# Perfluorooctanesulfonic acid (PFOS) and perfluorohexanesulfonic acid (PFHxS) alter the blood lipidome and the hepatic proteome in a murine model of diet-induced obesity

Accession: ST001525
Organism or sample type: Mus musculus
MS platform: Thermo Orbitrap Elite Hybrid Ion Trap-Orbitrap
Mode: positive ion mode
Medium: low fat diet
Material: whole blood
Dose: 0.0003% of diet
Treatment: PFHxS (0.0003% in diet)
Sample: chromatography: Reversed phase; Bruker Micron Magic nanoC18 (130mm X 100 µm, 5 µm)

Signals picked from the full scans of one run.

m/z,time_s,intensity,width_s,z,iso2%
493.030,1915,8.4e2,31,-,-
654.125,1916,1.0e3,152,-,-
615.139,1920,2.6e3,474,-,-
359.064,1920,8.2e2,16,-,-
527.069,1920,6.2e2,12,-,-
432.885,1921,3.6e3,34,-,-
550.217,1921,1.1e3,109,-,-
449.121,1921,8.0e2,80,-,-
698.255,1921,7.0e2,39,1,-
413.057,1921,6.1e2,34,-,-
377.257,1924,7.2e2,12,-,-
357.188,1924,6.5e2,17,-,-
450.873,1924,6.3e2,15,-,-
541.208,1924,6.1e2,15,-,-
434.882,1926,2.6e3,15,-,-
428.891,1926,2.5e3,22,-,-
452.870,1926,1.3e3,18,-,-
454.867,1926,8.7e2,24,-,-
363.178,1929,1.7e3,15,-,-
431.092,1929,1.4e3,123,-,-
664.198,1935,1.5e3,17,1,-
580.124,1935,1.0e3,71,-,-
533.191,1935,1.0e3,73,-,-
522.135,1937,3.4e3,553,-,-
409.220,1937,6.3e2,26,-,-
760.219,1940,1.0e3,97,-,-
432.090,1940,1.0e3,32,-,-
360.032,1940,8.4e2,20,-,-
359.064,1942,6.6e2,21,-,-
507.084,1943,1.2e3,102,-,-
580.105,1946,2.5e3,452,-,-
758.222,1946,2.0e3,191,-,-
652.145,1946,1.1e3,93,-,-
607.210,1946,1.0e3,241,-,-
624.236,1946,9.9e2,181,-,-
742.196,1946,9.0e2,51,-,-
815.214,1946,7.1e2,45,-,-
571.323,1951,1.7e3,12,-,-
373.105,1953,7.6e2,74,-,-
539.161,1955,3.6e3,315,1,-
